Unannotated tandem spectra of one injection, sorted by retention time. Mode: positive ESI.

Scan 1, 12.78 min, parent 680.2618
strong (>30%): 337.1042 365.1367
medium (5-30%): 174.0329 220.1191 337.0622 338.1053 339.1091 366.1307 367.1351 502.6548 527.0611 542.5018 593.9462 623.3595 636.5485
weak (<5%): 123.8368 308.8149 340.3902 348.9163 365.0217 384.8651 391.7679 413.8107 454.9366 464.7920 478.6812 498.7886

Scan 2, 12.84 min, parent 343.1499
strong (>30%): 105.0329 163.0741
medium (5-30%): 164.0787
weak (<5%): 95.0514 99.0821 106.0338 142.9464 149.0637 165.0798 210.8971 214.9888 220.9229 222.0697 232.9430 232.9775 271.9431 274.9092 295.1194 304.8793 310.9485 339.1086 339.1952

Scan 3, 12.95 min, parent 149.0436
strong (>30%): 105.0340
medium (5-30%): 94.0772 106.0403 123.9604 132.0025 135.1033

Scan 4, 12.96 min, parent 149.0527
strong (>30%): 105.0333
medium (5-30%): 77.0387 105.0567 129.9758 135.1082 146.0322

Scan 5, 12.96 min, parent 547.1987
strong (>30%): 337.1035 338.1138
medium (5-30%): 105.0373 161.0297 179.0085 233.0790 273.8811 318.9608 365.0434 386.8626 474.8053 527.0214
weak (<5%): 83.0204 133.9627 188.8910 189.9134 208.8668 237.1076 242.0116 256.0076 299.9297 339.1150 374.9009 399.0743 441.7133 442.7122 451.0574 456.6949 463.0770 469.9810 480.7875 488.9800 499.1249 500.4928 514.9788 526.5044

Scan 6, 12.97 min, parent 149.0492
strong (>30%): 105.0335
medium (5-30%): 80.9922 106.0300 132.0038 147.0472

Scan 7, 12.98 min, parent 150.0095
strong (>30%): 105.0342 135.1057
medium (5-30%): 80.9925 106.0362 107.0398 122.0908 129.0089 132.0016 132.0417 134.0933 135.0814

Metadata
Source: Homo sapiens
Acquired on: maXis
Study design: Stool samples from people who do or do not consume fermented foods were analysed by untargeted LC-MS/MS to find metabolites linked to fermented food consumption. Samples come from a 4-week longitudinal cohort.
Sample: material: feces
Dataset: Danone fermentation study
Keywords: fecal, fermentation, fermented foods
MassIVE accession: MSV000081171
